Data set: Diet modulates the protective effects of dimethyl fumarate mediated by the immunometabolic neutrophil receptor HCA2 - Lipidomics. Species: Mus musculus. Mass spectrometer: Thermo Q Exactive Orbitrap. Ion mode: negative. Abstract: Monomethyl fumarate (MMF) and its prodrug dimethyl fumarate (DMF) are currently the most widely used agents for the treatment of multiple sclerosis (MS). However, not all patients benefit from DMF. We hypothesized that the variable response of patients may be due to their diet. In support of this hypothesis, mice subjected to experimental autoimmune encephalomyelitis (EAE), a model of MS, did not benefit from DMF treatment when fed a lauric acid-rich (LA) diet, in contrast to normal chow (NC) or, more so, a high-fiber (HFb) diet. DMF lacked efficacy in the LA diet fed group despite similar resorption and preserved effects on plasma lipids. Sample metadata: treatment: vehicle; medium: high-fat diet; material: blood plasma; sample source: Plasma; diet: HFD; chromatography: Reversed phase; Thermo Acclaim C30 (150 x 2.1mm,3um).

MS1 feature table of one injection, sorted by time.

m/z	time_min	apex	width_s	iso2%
1123.608	14.80	1.1e5	22	-
700.610	14.80	1.1e5	9	-
758.607	14.80	1.1e5	19	-
939.679	14.83	7.6e5	19	22
1942.296	14.83	7.0e5	12	70
2618.985	14.83	5.3e5	9	94
915.635	14.83	5.0e5	19	44
361.163	14.83	4.8e5	33	-
1591.249	14.83	4.7e5	9	53
2551.004	14.83	4.6e5	9	-
824.663	14.83	4.1e5	14	-
936.630	14.83	3.4e5	14	-
2686.976	14.83	3.1e5	9	-
704.561	14.83	2.9e5	11	-
2689.977	14.83	2.8e5	9	-
942.653	14.83	2.8e5	19	-
987.633	14.83	2.2e5	16	-
1681.321	14.83	2.2e5	12	-
808.619	14.83	2.1e5	24	-
842.630	14.83	1.9e5	14	-
1055.622	14.83	1.8e5	19	-
969.688	14.83	1.7e5	16	-
1156.671	14.83	1.4e5	9	-
1820.331	14.83	1.2e5	12	-
1960.286	14.83	1.0e5	16	-
920.676	14.86	7.4e5	19	21
1610.620	14.86	6.2e5	11	-
874.666	14.86	6.2e5	16	-
901.703	14.86	5.5e5	16	-
742.540	14.86	4.5e5	13	-
2483.012	14.86	4.3e5	9	-
1071.592	14.86	3.3e5	16	52
1524.916	14.86	3.0e5	16	42
1017.620	14.86	2.8e5	9	-
1002.605	14.86	2.4e5	9	-
1139.579	14.86	2.1e5	13	-
798.597	14.86	1.7e5	12	-
865.642	14.86	1.5e5	9	-
1070.591	14.86	1.5e5	9	-
1730.315	14.86	1.3e5	13	-
1884.267	14.86	1.2e5	22	-
315.041	14.86	1.2e5	24	-
1207.569	14.86	8.5e4	18	-
1889.738	14.90	6.0e5	11	-
2017.961	14.90	5.2e5	11	-
1204.283	14.90	5.1e5	11	-
1924.235	14.90	4.3e5	11	-
293.176	14.90	4.2e5	22	-
1644.618	14.90	4.1e5	13	-
1238.275	14.90	4.1e5	13	-
1713.606	14.90	4.0e5	13	-
1713.105	14.90	4.0e5	13	-
2363.560	14.90	3.9e5	11	-
1007.664	14.90	3.8e5	19	-
1272.271	14.90	3.5e5	11	-
1678.610	14.90	3.4e5	11	-
2085.439	14.90	3.3e5	9	-
1306.767	14.90	3.3e5	11	-
2432.546	14.90	2.9e5	11	-
1747.600	14.90	2.5e5	11	-
1010.638	14.90	1.9e5	19	-
2188.424	14.90	1.9e5	11	-
1748.101	14.90	1.7e5	13	-
1037.678	14.90	1.4e5	19	-
909.644	14.90	1.2e5	9	-
1374.750	14.90	1.2e5	14	-
1755.329	14.90	8.5e4	13	-
1466.910	14.95	7.9e5	13	44
1618.877	14.95	6.7e5	14	49
794.651	14.95	5.3e5	14	-
664.590	14.95	4.5e5	13	-
618.584	14.95	3.2e5	10	-
527.447	14.95	2.1e5	19	-
864.613	15.02	2.9e5	18	-
992.714	15.02	2.2e5	12	-
874.596	15.02	2.1e5	13	-
1686.868	15.02	1.7e5	15	-
1119.592	15.02	1.3e5	15	-
1644.337	15.06	7.3e5	11	60
1712.326	15.06	5.4e5	11	68
1780.311	15.06	4.7e5	11	61
1848.297	15.06	4.1e5	11	52
774.603	15.06	2.7e5	19	-
774.546	15.06	1.8e5	8	-
734.500	15.06	1.1e5	63	-
1852.277	15.06	9.5e4	15	-
1038.586	15.06	8.3e4	19	-
2054.266	15.06	8.3e4	19	-
1754.295	15.11	6.1e5	15	65
1822.282	15.11	5.3e5	12	62
821.633	15.11	4.8e5	17	-
592.568	15.11	4.4e5	11	-
913.668	15.11	3.7e5	17	-
902.611	15.11	3.4e5	15	-
875.689	15.11	3.0e5	12	-
1279.826	15.11	2.8e5	11	-
889.620	15.11	2.7e5	17	-
863.686	15.11	2.5e5	15	-
822.566	15.11	2.4e5	12	-
1916.280	15.11	2.4e5	11	85
